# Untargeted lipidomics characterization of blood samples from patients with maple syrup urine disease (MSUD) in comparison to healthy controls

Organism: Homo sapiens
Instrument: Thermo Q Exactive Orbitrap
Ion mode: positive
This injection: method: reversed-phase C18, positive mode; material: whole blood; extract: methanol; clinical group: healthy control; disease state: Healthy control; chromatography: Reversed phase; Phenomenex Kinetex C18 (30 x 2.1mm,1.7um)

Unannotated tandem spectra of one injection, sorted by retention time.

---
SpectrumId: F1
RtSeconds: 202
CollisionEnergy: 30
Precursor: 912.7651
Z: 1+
mz: [81.0708,131.1076,184.0730,191.1206,277.2147,354.7213,613.4855,615.4927,775.6770]
intensity: [54.6,48.3,61.4,50.0,100.0,63.3,55.2,80.1,54.5]

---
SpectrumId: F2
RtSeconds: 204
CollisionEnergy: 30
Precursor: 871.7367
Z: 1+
mz: [67.0550,121.1014,149.1339,151.1124,184.0737,277.2160,437.1941,554.6974,577.5204,589.4864,811.6525,827.8415]
intensity: [27.9,30.0,25.9,35.2,100.0,75.9,27.6,28.9,43.8,40.8,28.6,26.0]

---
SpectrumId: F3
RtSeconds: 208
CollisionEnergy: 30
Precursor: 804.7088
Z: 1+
mz: [57.0710,67.0552,69.0708,71.0865,81.0708,85.1018,93.0704,95.0864,109.1018,123.1172,184.0737,254.2851,255.0938,360.7527,364.0148,507.4431,509.4539,522.5222,720.4152,744.9252]
intensity: [52.4,49.6,50.1,44.7,97.0,39.6,49.1,100.0,65.3,34.4,50.2,30.1,32.9,39.8,35.6,51.6,40.4,79.4,43.0,35.9]

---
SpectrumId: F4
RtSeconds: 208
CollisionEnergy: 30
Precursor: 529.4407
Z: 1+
mz: [88.1129,102.1283,196.1628,343.3832]
intensity: [25.6,100.0,3.8,4.7]

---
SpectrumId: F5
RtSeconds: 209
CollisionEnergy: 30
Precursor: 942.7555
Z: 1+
mz: [81.0705,129.0685,184.0728,201.1654,290.7566,550.0037,676.1751,817.5369]
intensity: [82.1,80.2,100.0,79.2,81.6,78.3,91.4,92.3]

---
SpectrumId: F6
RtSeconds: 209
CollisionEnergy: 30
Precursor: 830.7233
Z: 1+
mz: [62.9516,64.9293,67.0551,69.0709,71.0865,81.0705,83.0864,95.0859,109.1017,121.1015,184.0736,306.2732,311.2310,533.4554,535.4719]
intensity: [28.4,25.8,56.1,39.4,29.5,77.0,45.0,61.8,37.8,44.9,100.0,33.9,33.3,56.6,46.4]

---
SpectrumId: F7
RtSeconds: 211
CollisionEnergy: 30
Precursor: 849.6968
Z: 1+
mz: [78.9937,202.9725,414.3248,569.4493,717.9720,849.6909]
intensity: [22.2,20.6,20.6,29.2,23.0,100.0]

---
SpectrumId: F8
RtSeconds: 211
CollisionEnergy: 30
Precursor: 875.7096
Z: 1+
mz: [65.9229,67.0551,69.0709,81.0706,84.9443,95.0870,184.0735,212.9273,393.9197,517.7183,597.4847,875.7096]
intensity: [15.3,19.6,16.1,35.1,15.8,22.9,19.6,19.8,20.0,18.2,38.1,100.0]

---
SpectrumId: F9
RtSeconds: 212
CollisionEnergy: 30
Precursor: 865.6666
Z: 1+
mz: [65.0569,88.1129,89.1159,94.9319,125.0098,191.0950,197.8010,319.3385,409.9689,832.6077]
intensity: [7.0,100.0,9.7,6.2,6.4,6.6,6.6,6.5,6.6,7.6]

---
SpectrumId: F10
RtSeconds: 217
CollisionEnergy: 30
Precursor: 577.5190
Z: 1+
mz: [55.0552,57.0710,67.0552,69.0709,71.0866,81.0708,83.0864,85.1020,93.0708,95.0863,97.1018,109.1019,111.1178,121.1016,123.1173,135.1170,149.1328,151.1489,239.2373,247.2418,265.2537,577.5178]
intensity: [23.5,75.2,34.7,62.1,68.6,67.5,81.0,43.3,11.0,100.0,52.6,68.8,12.1,21.9,24.9,26.4,10.7,10.6,19.4,8.8,18.3,75.6]

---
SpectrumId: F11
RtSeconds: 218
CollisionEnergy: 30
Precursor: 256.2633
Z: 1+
mz: [71.0864,102.0915,109.9878,256.2632]
intensity: [7.1,7.0,6.9,100.0]

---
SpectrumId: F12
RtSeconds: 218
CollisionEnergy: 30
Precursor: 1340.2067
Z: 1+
mz: [99.8702,147.1162,247.2418,254.1524,369.3521,370.3525,377.7594,1282.3530]
intensity: [21.7,21.0,22.7,26.0,100.0,26.5,21.5,30.7]

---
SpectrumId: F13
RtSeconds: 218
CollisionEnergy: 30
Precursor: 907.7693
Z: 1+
mz: [74.0974,95.0861,103.9961,135.1168,220.7694,280.8864,603.5372,625.5192,628.4252,667.6757,869.1217,907.7744]
intensity: [46.1,18.8,16.0,18.1,16.8,16.2,20.7,26.9,16.7,16.5,21.8,100.0]

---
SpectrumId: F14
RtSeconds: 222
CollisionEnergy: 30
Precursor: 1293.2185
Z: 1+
mz: [247.0802,314.2115,369.3528,459.5281,695.4481,815.3937,830.7296,913.3569]
intensity: [34.5,34.6,100.0,38.6,39.8,45.3,42.7,47.2]

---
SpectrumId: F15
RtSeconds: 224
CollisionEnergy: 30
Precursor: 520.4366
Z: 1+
mz: [74.6407,90.6823,91.5528,99.7047,102.1284,130.1590,133.6880,471.9951]
intensity: [7.2,7.9,8.8,7.8,100.0,28.4,8.4,9.8]

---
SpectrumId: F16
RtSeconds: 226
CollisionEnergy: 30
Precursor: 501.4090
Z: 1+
mz: [88.1129,91.5552,98.9386,102.1284,132.2094,156.7727,189.4919]
intensity: [73.4,21.3,3.6,100.0,3.8,3.6,3.7]

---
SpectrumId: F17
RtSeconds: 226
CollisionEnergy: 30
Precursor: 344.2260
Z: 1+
mz: [88.0764,144.9885,149.8864,151.8691,241.2362,262.9706,284.2948]
intensity: [3.5,3.0,3.0,2.8,7.1,2.9,100.0]

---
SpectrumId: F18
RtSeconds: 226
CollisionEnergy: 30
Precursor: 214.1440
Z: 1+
mz: [53.3084,57.7091,59.1410,59.4899,90.2140,97.5753,116.6019,133.2097,156.1023,161.7220,163.4816,168.1381,214.1433]
intensity: [12.8,11.8,11.7,12.8,14.4,13.6,16.1,14.3,100.0,14.2,18.3,36.5,53.0]

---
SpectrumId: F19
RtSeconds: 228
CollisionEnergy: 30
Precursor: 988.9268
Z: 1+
mz: [91.5494,91.5557,718.9201,837.7935]
intensity: [35.9,100.0,25.9,28.3]

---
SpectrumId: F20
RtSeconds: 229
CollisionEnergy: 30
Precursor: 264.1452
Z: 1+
mz: [115.8636,116.0533,128.1433,172.1157]
intensity: [43.8,88.4,40.9,100.0]

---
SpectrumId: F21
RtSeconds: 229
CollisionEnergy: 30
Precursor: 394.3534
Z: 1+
mz: [57.0708,80.0823,89.0605,133.0862,163.1258,205.0537,209.1178]
intensity: [50.4,69.4,94.5,69.9,77.3,63.3,100.0]

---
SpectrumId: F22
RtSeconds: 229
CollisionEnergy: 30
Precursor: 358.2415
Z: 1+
mz: [58.0881,218.8619,298.6983,325.8881]
intensity: [75.6,91.0,95.1,100.0]

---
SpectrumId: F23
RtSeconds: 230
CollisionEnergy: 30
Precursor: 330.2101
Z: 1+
mz: [69.9732,98.9845,226.2480,281.0486]
intensity: [65.3,100.0,81.5,93.5]

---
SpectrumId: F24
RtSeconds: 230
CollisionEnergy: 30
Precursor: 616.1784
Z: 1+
mz: [66.0347,96.0908,221.1087,233.2269,267.9634,293.3022,387.6505]
intensity: [67.3,70.3,71.4,79.2,70.0,76.6,100.0]

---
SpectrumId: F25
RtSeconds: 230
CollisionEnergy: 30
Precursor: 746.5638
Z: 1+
mz: [58.0482,60.0131,89.0603,146.9728,154.0076,293.8397,369.6938,536.6365,712.4156,718.3958]
intensity: [60.4,68.8,100.0,75.3,71.0,86.5,98.9,77.8,98.6,98.3]

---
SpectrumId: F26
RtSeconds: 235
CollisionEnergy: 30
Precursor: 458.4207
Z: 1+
mz: [59.0614,88.1129,102.1287,425.2137]
intensity: [27.9,100.0,15.9,15.2]

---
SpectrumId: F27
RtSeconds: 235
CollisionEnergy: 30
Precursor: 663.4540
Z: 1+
mz: [50.0097,269.8870,360.2939,495.2661]
intensity: [52.6,79.7,90.3,100.0]

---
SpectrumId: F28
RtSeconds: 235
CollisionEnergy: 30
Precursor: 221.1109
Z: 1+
mz: [52.0414,98.8995,113.0238,221.1109]
intensity: [7.9,9.7,17.1,100.0]

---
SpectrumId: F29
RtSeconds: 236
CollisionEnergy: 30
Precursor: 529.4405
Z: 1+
mz: [56.8803,59.1842,67.3688,73.5333,85.1326,88.1128,91.5506,91.5569,102.1283,136.7618,215.5645,239.7070,472.2267]
intensity: [2.8,2.6,3.1,3.5,3.3,14.0,11.9,6.8,100.0,3.3,3.6,3.5,4.1]

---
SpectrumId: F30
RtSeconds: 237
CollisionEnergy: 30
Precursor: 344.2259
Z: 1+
mz: [66.9988,85.0937,88.0767,102.0916,162.1954,194.9495,206.1629,241.2362,264.1675,284.2947,333.2218]
intensity: [2.2,2.3,2.4,2.8,2.5,2.5,2.3,6.6,2.7,100.0,2.6]
